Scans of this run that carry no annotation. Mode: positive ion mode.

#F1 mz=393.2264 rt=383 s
# Ion m/z	Relative
393.229	1000
307.122	172
264.118	212
263.082	356
262.837	184
239.093	180
234.074	184
214.964	238
189.074	286
147.116	178

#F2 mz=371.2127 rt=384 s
# Ion m/z	Relative
371.212	1000
367.279	214
307.110	238
251.117	191
243.173	202
237.068	200
233.104	226
219.050	232
198.086	297
145.055	244

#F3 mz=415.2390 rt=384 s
# Ion m/z	Relative
415.235	1000
413.269	107
397.349	93
346.869	78
297.274	111
283.856	84
193.036	81
176.899	109
119.088	155
85.029	93

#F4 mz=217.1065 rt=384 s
# Ion m/z	Relative
217.104	1000
214.154	118
204.112	90
200.929	47
194.948	96
174.972	68

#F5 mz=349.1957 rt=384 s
# Ion m/z	Relative
329.898	1000
326.930	539
325.186	535
303.063	451
286.884	544
230.891	423
226.901	470
211.093	586
167.070	525
97.101	591

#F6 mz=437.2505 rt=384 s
# Ion m/z	Relative
437.250	1000
425.166	288
419.192	281
397.887	286
332.893	268
327.348	258
293.907	268
251.084	359
211.092	271
189.073	273

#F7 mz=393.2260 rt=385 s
# Ion m/z	Relative
393.220	1000
382.208	166
354.188	182
351.137	194
286.136	140
263.080	179
189.080	188
174.075	155
160.056	134
156.042	150

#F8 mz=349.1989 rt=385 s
# Ion m/z	Relative
346.857	572
346.695	757
331.889	1000
299.904	804
292.900	810
288.896	630
272.888	786
255.234	549
241.949	740
211.089	561

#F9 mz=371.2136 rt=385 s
# Ion m/z	Relative
371.210	1000
369.241	187
357.231	159
330.386	187
263.082	202
233.062	164
227.102	151
219.060	161
189.080	139
185.136	200

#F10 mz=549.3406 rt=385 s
# Ion m/z	Relative
549.336	1000
535.511	123
534.531	98
492.918	97
473.119	92
455.490	120
423.966	113
377.324	92
349.896	92
133.081	108

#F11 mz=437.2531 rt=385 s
# Ion m/z	Relative
435.259	1000
426.690	401
399.361	460
319.876	545
318.186	363
273.098	460
263.913	426
255.238	405
255.120	405
135.117	519

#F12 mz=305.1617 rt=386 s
# Ion m/z	Relative
305.161	1000
303.183	67
288.932	87
285.241	114
263.068	66
238.146	107
196.109	112
167.062	58
165.087	58
149.135	61

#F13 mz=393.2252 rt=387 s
# Ion m/z	Relative
393.225	1000
390.264	297
384.208	245
359.801	281
331.221	272
322.829	321
305.154	251
211.094	266
189.041	327
105.074	333

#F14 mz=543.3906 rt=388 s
# Ion m/z	Relative
543.386	1000
521.321	61
517.984	60
428.962	58
386.238	73
285.858	56
274.183	60
245.881	55
188.104	58
133.091	88

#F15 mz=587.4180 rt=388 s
# Ion m/z	Relative
587.410	1000
585.001	109
568.801	111
501.094	149
492.803	118
375.729	130
333.387	105
321.123	123
207.056	115
147.103	126

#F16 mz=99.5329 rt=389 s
# Ion m/z	Relative
97.029	691
92.110	164
88.024	1000
79.021	860

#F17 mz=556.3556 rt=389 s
# Ion m/z	Relative
556.352	1000
553.854	89
553.330	82
534.804	73
501.104	74
499.251	78
388.896	85
335.832	75
277.092	76
133.086	111

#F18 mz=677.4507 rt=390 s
# Ion m/z	Relative
677.447	1000
675.453	63
656.365	38
532.786	29
525.588	40
504.263	32
501.747	40
412.849	30
295.272	40
259.120	36

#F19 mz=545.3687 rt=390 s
# Ion m/z	Relative
545.367	1000
543.327	177
521.329	201
520.307	628
507.500	145
501.264	144
472.699	165
277.097	224
251.076	289
207.057	163

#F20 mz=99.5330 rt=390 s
# Ion m/z	Relative
97.030	308
96.043	213
91.029	218
88.024	1000
79.017	535

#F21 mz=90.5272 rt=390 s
# Ion m/z	Relative
90.526	159
88.023	1000
80.368	89
79.019	273

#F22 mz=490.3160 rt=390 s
# Ion m/z	Relative
490.310	1000
488.359	35
488.309	101
487.808	152
487.299	54
430.925	32
378.217	31
203.065	28
177.113	66
175.092	37

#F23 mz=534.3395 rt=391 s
# Ion m/z	Relative
532.796	387
531.385	1000
437.249	353
421.822	366
412.850	381
400.852	366
368.873	369
293.172	447
251.108	403
235.905	372

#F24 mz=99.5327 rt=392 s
# Ion m/z	Relative
97.029	1000
91.029	89
88.024	802
83.087	120
82.025	171
79.018	385

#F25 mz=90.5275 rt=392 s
# Ion m/z	Relative
89.026	567
88.024	1000

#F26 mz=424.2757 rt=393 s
# Ion m/z	Relative
424.274	1000
422.766	74
421.763	192
327.656	52
311.863	44
308.167	63
233.066	49
231.934	58
133.084	63
89.059	57

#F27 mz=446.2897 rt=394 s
# Ion m/z	Relative
446.285	1000
443.338	162
421.172	215
374.811	190
369.168	166
366.867	378
325.110	174
272.923	278
253.916	177
177.038	192

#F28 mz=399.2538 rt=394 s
# Ion m/z	Relative
399.251	1000
397.736	65
377.249	56
355.725	42
315.161	57
284.135	40
277.091	53
233.072	97
218.086	47
133.085	73

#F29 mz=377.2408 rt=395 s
# Ion m/z	Relative
375.217	536
352.750	473
333.701	586
282.907	586
278.095	557
277.100	477
251.087	619
233.069	1000
189.047	954
173.116	494

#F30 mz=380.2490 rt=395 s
# Ion m/z	Relative
380.249	880
377.739	1000
366.183	253
330.872	327
325.349	361
275.848	253
246.181	315
241.108	281
232.944	325
85.101	258

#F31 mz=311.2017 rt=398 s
# Ion m/z	Relative
311.200	1000
309.195	105
289.176	122
283.880	114
271.158	118
270.910	88
251.084	93
189.050	83
183.078	225
156.008	86

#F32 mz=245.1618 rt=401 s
# Ion m/z	Relative
233.069	1000
227.041	474
223.147	726
221.932	605
214.921	447
207.058	474
167.022	432
163.028	474
161.070	579
123.118	537

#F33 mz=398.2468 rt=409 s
# Ion m/z	Relative
398.247	1000
380.384	174
345.918	252
339.268	241
293.860	260
286.129	230
284.893	292
279.128	228
171.033	176
98.099	277

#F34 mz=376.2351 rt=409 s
# Ion m/z	Relative
376.232	1000
330.381	244
318.844	211
283.265	438
282.847	208
263.080	291
242.106	219
225.857	208
211.086	202
97.103	293

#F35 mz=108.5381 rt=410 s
# Ion m/z	Relative
97.028	673
91.029	635
88.026	711
87.005	553
79.020	1000

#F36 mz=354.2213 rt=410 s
# Ion m/z	Relative
354.219	1000
341.396	237
332.720	219
316.896	317
313.286	464
304.882	216
295.220	314
283.268	214
248.269	245
201.039	222

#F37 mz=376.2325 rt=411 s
# Ion m/z	Relative
376.232	1000
354.905	436
345.890	391
284.272	866
273.848	416
266.957	396
257.108	485
255.112	381
189.076	743
162.076	465

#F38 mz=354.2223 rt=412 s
# Ion m/z	Relative
354.220	1000
336.204	203
333.119	216
308.912	500
263.084	200
254.884	197
234.113	230
233.082	232
207.055	235
205.039	203

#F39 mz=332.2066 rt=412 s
# Ion m/z	Relative
332.203	1000
307.090	195
293.081	303
283.267	215
269.245	217
249.070	182
228.172	175
203.127	199
196.915	188
99.039	181

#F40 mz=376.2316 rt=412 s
# Ion m/z	Relative
376.230	1000
366.869	157
365.694	167
358.885	130
351.140	117
312.352	140
278.865	124
266.852	122
264.846	121
233.104	128

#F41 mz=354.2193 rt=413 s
# Ion m/z	Relative
354.217	1000
313.375	94
311.194	92
308.915	101
263.245	98
234.118	104
197.043	119
183.075	104
160.055	121
158.060	115

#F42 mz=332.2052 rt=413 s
# Ion m/z	Relative
332.207	1000
319.110	107
308.885	119
283.270	148
247.156	168
237.069	130
191.049	176
182.068	216
175.029	164
174.099	102

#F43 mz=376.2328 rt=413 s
# Ion m/z	Relative
369.367	477
354.219	512
347.217	456
336.888	497
319.372	543
283.264	1000
261.116	605
228.082	533
201.041	533
180.991	502

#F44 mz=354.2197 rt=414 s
# Ion m/z	Relative
354.216	1000
337.268	141
283.260	176
272.895	116
249.065	115
245.222	114
235.245	105
235.105	105
226.095	195
176.069	136

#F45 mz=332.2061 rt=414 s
# Ion m/z	Relative
332.204	1000
310.913	221
306.917	236
283.268	258
250.868	181
213.091	295
174.063	207
167.064	317
145.102	177
87.043	212

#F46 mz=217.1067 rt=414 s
# Ion m/z	Relative
217.104	1000
176.965	88
174.943	95
174.082	98
167.927	183
162.941	85
131.003	166
105.033	85

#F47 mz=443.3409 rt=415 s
# Ion m/z	Relative
443.337	1000
436.866	71
432.513	60
395.300	96
375.879	62
323.158	131
283.265	70
235.085	61
217.209	62
189.079	62

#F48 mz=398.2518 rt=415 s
# Ion m/z	Relative
398.246	1000
377.150	531
311.292	593
284.896	525
277.096	543
274.885	525
263.085	518
255.114	852
249.097	618
197.912	531

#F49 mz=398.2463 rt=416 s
# Ion m/z	Relative
398.244	1000
373.216	126
297.264	166
291.894	106
283.263	256
265.882	232
250.939	123
211.114	141
184.945	108
149.022	108

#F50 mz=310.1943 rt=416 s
# Ion m/z	Relative
310.192	1000
293.341	186
283.272	578
277.902	304
265.079	347
260.921	188
205.096	229
191.078	395
174.973	154
157.016	173

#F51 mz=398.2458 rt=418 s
# Ion m/z	Relative
396.733	647
367.214	603
349.863	625
310.911	905
307.101	640
299.897	927
293.030	559
235.105	647
219.061	1000
204.084	735

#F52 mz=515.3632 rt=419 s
# Ion m/z	Relative
513.364	1000
512.302	379
492.244	451
351.130	395
311.300	447
283.266	716
262.919	376
149.130	376
97.102	399
95.086	423

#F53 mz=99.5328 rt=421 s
# Ion m/z	Relative
97.031	690
88.024	1000
79.019	508

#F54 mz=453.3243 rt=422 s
# Ion m/z	Relative
453.319	1000
440.042	166
431.241	364
406.357	153
338.900	226
337.211	163
324.025	157
316.706	282
278.133	230
164.153	194

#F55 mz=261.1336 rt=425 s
# Ion m/z	Relative
261.131	1000
259.152	40
255.114	109
246.115	69
220.070	39
207.929	46
202.057	46
197.047	64
164.022	52
127.149	60

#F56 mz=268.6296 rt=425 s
# Ion m/z	Relative
255.117	1000
254.072	333
252.064	330
248.942	646
245.097	278
238.075	605
221.070	302
186.052	587
147.118	337
85.101	742

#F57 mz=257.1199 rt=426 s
# Ion m/z	Relative
255.194	762
254.064	869
245.994	1000
243.049	738
226.031	901
204.069	852
190.006	844
173.027	975
172.008	680
109.105	852

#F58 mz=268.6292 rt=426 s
# Ion m/z	Relative
266.950	391
258.105	1000
255.109	435
248.940	1000
246.107	584
238.061	615
237.013	447
233.969	453
221.220	466
184.005	621

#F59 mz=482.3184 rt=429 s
# Ion m/z	Relative
482.315	1000
460.271	124
426.847	160
424.207	157
344.155	173
321.661	175
292.900	192
271.866	143
219.066	124
89.059	139

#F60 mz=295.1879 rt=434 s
# Ion m/z	Relative
295.186	1000
283.265	139
276.934	110
263.081	116
237.067	127
231.061	66
207.060	90
176.071	980
167.068	126
154.057	90

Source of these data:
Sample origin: Homo sapiens
Acquired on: maXis
Study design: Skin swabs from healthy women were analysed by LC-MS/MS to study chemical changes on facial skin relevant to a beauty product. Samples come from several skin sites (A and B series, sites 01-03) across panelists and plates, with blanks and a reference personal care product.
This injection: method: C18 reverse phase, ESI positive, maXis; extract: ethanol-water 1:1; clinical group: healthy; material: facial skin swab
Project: Shiseido skin samples
